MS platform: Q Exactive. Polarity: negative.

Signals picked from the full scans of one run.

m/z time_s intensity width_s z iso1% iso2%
505.063 440 4.2e4 10 - - -
102.028 440 4.1e4 10 - - -
408.047 442 2.0e5 18 - - -
232.047 442 8.1e4 16 - - -
126.905 442 6.9e4 12 - - -
421.044 442 4.2e4 4 - - -
408.060 443 2.7e5 19 1 18 -
390.050 443 2.0e5 18 - - -
130.999 443 1.8e5 22 - - -
247.046 443 8.8e4 49 - - -
172.958 443 7.0e4 30 - - -
175.044 443 6.1e4 12 - - -
840.134 443 4.5e4 7 - - -
146.025 443 4.4e4 9 - - -
345.084 443 4.1e4 31 - - -
293.998 443 3.8e4 16 - - -
88.004 445 3.8e5 18 - - -
116.007 445 1.9e5 15 - - -
307.031 445 9.8e4 12 - - -
129.024 445 8.5e4 22 - - -
129.015 445 8.3e4 9 - - -
272.041 445 7.0e4 36 - - -
637.071 445 6.7e4 18 1 34 -
186.087 445 6.6e4 10 - - -
349.023 445 5.4e4 12 - - -
392.048 445 5.4e4 38 - - -
128.981 445 5.3e4 9 - - -
127.040 445 5.1e4 16 - - -
348.030 445 5.1e4 18 - - -
371.976 445 4.0e4 4 - - -
130.993 445 4.0e4 10 - - -
384.051 446 2.3e5 30 1 29 -
228.052 446 7.9e4 16 - - -
368.048 446 7.1e4 33 - - -
452.086 446 4.5e4 18 - - -
443.014 446 3.8e4 46 - - -
453.090 446 2.8e5 23 - - -
289.021 446 1.7e5 16 1 16 -
189.091 446 1.5e5 13 - - -
404.053 446 1.2e5 41 - - -
303.037 446 1.2e5 25 - - -
233.155 446 7.0e4 27 - - -
279.073 446 6.8e4 30 - - -
191.089 446 6.8e4 27 - - -
129.024 446 6.4e4 15 - - -
113.996 446 6.2e4 13 - - -
193.036 446 5.4e4 19 - - -
162.013 446 5.2e4 18 - - -
346.032 446 4.8e4 12 - - -
145.019 446 4.0e4 15 - - -
228.999 447 1.3e5 15 - - -
433.080 448 4.2e5 21 1 16 -
460.079 448 2.5e5 21 - - -
205.036 448 1.7e5 27 - - -
305.052 448 1.2e5 39 - - -
469.084 448 1.1e5 23 - - -
432.084 448 9.6e4 14 - - -
478.102 448 7.0e4 18 - - -
407.029 448 6.3e4 21 - - -
128.981 448 5.2e4 24 - - -
129.058 448 5.1e4 16 - - -
228.994 448 4.6e4 10 - - -
175.014 448 4.6e4 7 - - -
460.092 448 4.2e4 13 - - -
475.072 448 3.9e4 27 - - -
215.020 449 1.4e5 22 - - -
784.157 449 1.2e5 15 - - -
141.020 449 1.2e5 27 - - -
449.075 449 7.2e4 48 - - -
129.015 449 6.5e4 10 - - -
187.073 449 5.5e4 12 - - -
112.040 449 4.8e4 12 - - -
264.161 449 3.9e4 12 - - -
457.061 450 3.9e4 21 - - -
471.100 451 1.0e5 24 - - -
265.057 452 2.1e5 21 - - -
261.074 452 4.1e4 19 - - -
531.117 452 2.6e5 15 1 22 -
477.070 452 7.4e4 22 - - -
220.035 452 7.0e4 4 - - -
145.008 452 6.6e4 22 - - -
425.095 452 4.7e4 18 - - -
113.991 452 4.0e4 13 - - -
244.055 452 3.8e4 6 - - -
259.046 454 1.7e5 30 - - -
129.015 454 6.0e4 21 - - -
530.120 454 5.9e4 16 - - -
463.080 454 4.6e4 19 - - -
484.095 454 3.8e4 16 - - -
429.066 454 3.8e4 7 - - -
277.038 455 3.6e5 23 - - -
320.063 455 1.9e5 14 - - -
201.041 455 1.8e5 29 - - -
243.051 455 1.6e5 25 - - -
141.020 455 1.4e5 18 - - -
287.059 455 9.5e4 18 - - -
191.011 455 9.2e4 15 - - -
480.090 455 7.9e4 27 - - -
143.072 455 7.4e4 116 - - -
187.098 455 7.0e4 21 - - -
149.046 455 6.2e4 37 - - -
145.060 455 5.6e4 24 - - -
183.030 455 5.5e4 16 - - -
152.036 455 5.0e4 26 - - -
123.057 455 4.9e4 6 - - -
391.572 455 4.8e4 7 - - -
125.025 455 4.8e4 22 - - -
131.016 455 4.7e4 10 - - -
105.048 455 4.3e4 13 - - -
204.088 457 1.4e5 14 - - -
113.024 457 1.4e5 38 - - -
153.020 457 9.9e4 27 - - -
260.054 457 9.6e4 19 - - -
96.009 457 7.9e4 52 - - -
211.035 457 4.5e4 18 - - -
206.109 457 4.3e4 12 - - -
130.993 457 4.2e4 7 - - -
304.049 457 3.9e4 6 - - -
330.981 457 3.8e4 12 - - -
218.036 458 4.8e5 12 - - -
479.086 458 4.3e5 29 - - -
319.048 458 4.2e5 12 - - -
475.090 458 4.1e5 17 - - -
405.085 458 2.7e5 38 - - -
304.037 458 2.4e5 17 - - -
374.079 458 1.8e5 14 - - -
259.027 458 1.7e5 15 - - -
279.036 458 1.1e5 17 - - -
276.041 458 9.6e4 15 - - -
145.020 458 8.7e4 14 - - -
145.008 458 7.5e4 12 - - -
505.105 458 7.4e4 27 - - -
206.020 458 6.8e4 11 - - -
250.046 458 6.6e4 12 - - -
142.051 458 6.3e4 104 - - -
399.062 458 5.6e4 22 - - -
253.003 458 5.5e4 6 - - -
290.033 458 5.2e4 4 - - -
502.106 458 4.7e4 18 - - -
354.014 458 4.7e4 9 - - -
290.052 458 4.6e4 11 - - -
431.064 458 4.1e4 27 - - -
410.059 458 3.9e4 7 - - -
413.070 458 3.8e4 21 - - -
233.048 459 5.3e4 10 - - -
191.029 460 7.6e4 21 - - -
276.073 460 6.6e4 33 - - -
132.030 460 4.1e4 9 - - -
435.051 460 4.0e4 14 - - -
398.059 461 4.1e5 24 - - -
352.089 461 3.9e5 38 - - -
87.020 461 3.6e5 14 - - -
219.176 461 3.2e5 57 1 15 -
297.047 461 3.0e5 17 1 15 -
487.095 461 1.9e5 30 - - -
416.069 461 1.6e5 21 - - -
352.053 461 1.6e5 14 - - -
221.031 461 1.2e5 31 - - -
134.046 461 1.2e5 36 - - -
360.039 461 1.0e5 23 - - -
420.041 461 8.8e4 21 - - -
128.983 461 8.7e4 18 - - -
189.052 461 7.0e4 24 - - -
217.047 461 6.2e4 15 - - -
438.051 461 4.9e4 20 - - -
333.047 461 4.1e4 8 - - -
337.059 461 3.9e4 24 - - -
424.054 462 5.0e5 19 - - -
248.046 462 1.6e5 17 - - -
438.071 462 1.4e5 19 1 25 -
293.033 462 9.3e4 15 - - -
420.059 463 2.8e5 17 - - -
228.013 463 1.0e5 17 - - -
404.065 463 5.8e4 26 - - -
206.041 463 5.8e4 14 - - -
103.999 463 5.6e4 12 - - -
162.013 463 5.5e4 12 - - -
322.060 463 5.2e4 21 - - -
295.068 463 4.5e4 23 - - -
422.039 463 4.4e4 17 - - -
440.015 463 3.9e4 20 - - -
162.041 464 1.7e5 55 - - -
137.025 464 5.9e4 62 - - -
425.058 466 2.3e5 20 - - -
394.045 466 1.9e5 24 - - -
358.040 466 6.7e4 15 - - -
125.025 466 4.1e4 8 - - -
100.986 467 7.6e4 54 - - -
423.041 467 5.3e4 21 - - -
176.029 467 5.3e4 17 - - -
245.044 467 5.1e4 15 - - -
439.090 468 2.2e5 34 - - -
171.042 469 3.3e5 15 - - -
427.055 469 2.6e5 21 - - -
426.071 469 2.3e5 3 1 12 -
275.041 469 2.0e5 20 - - -
253.093 469 1.0e5 12 - - -
145.009 469 9.2e4 11 - - -
426.058 469 7.0e4 24 - - -
272.089 469 6.9e4 15 - - -
